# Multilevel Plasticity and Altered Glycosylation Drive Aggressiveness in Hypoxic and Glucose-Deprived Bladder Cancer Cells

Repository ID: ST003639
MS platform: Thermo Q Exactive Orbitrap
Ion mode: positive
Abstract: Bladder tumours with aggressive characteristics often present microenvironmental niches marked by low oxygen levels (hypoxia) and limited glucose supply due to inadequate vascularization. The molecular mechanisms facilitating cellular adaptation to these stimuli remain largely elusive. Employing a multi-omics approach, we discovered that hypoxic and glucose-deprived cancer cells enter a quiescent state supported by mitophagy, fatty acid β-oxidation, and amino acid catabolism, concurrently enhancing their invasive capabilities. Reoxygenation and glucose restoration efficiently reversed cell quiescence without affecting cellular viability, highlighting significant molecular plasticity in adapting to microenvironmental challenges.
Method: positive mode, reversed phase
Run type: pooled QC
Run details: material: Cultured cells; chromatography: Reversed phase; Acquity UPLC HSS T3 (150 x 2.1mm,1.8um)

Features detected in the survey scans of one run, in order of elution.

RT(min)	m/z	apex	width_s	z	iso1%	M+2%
16.16	249.1846	4.9e4	9	-	-	-
16.18	470.8111	7.8e4	13	-	-	-
16.18	167.9538	7.6e4	26	-	-	-
16.18	105.0339	6.0e4	17	-	-	-
16.18	128.9119	5.7e4	55	-	-	-
16.20	219.0187	6.1e4	28	-	-	-
16.22	113.9704	9.8e4	14	-	-	-
16.24	120.0282	7.6e4	13	-	-	-
16.24	131.9635	6.9e4	45	-	-	-
16.33	115.9795	5.1e4	10	-	-	-
16.35	113.9970	1.5e5	26	-	-	-
16.35	136.0045	1.1e5	32	-	-	-
16.35	130.9501	8.6e4	26	-	-	-
16.35	160.9723	8.0e4	105	-	-	-
16.35	139.0203	6.0e4	13	-	-	-
16.37	149.9609	1.0e5	82	-	-	-
16.37	142.9557	5.3e4	25	-	-	-
16.37	109.0109	5.0e4	8	-	-	-
16.39	106.0083	5.8e4	21	-	-	-
16.39	128.9556	5.7e4	18	-	-	-
16.39	88.1126	5.1e4	18	-	-	-
16.42	181.1585	6.0e4	8	-	-	-
16.42	218.0234	5.3e4	14	-	-	-
16.44	141.9644	1.6e5	31	-	-	-
16.44	170.1175	5.3e4	35	-	-	-
16.44	160.9867	5.2e4	23	-	-	-
16.46	120.0280	7.1e4	6	-	-	-
16.46	139.0201	6.1e4	8	-	-	-
16.46	249.1846	6.0e4	44	-	-	-
16.48	105.9556	9.0e4	71	-	-	-
16.48	121.0076	6.3e4	65	-	-	-
16.48	149.0597	6.1e4	47	-	-	-
16.48	143.9586	4.8e4	10	-	-	-
16.50	207.9852	6.6e4	49	-	-	-
16.50	100.9321	6.3e4	42	-	-	-
16.50	265.9806	6.2e4	30	-	-	-
16.50	294.8626	5.5e4	21	-	-	-
16.52	90.0089	1.5e5	14	-	-	-
16.52	136.0379	7.5e4	21	-	-	-
16.52	130.9818	7.3e4	17	-	-	-
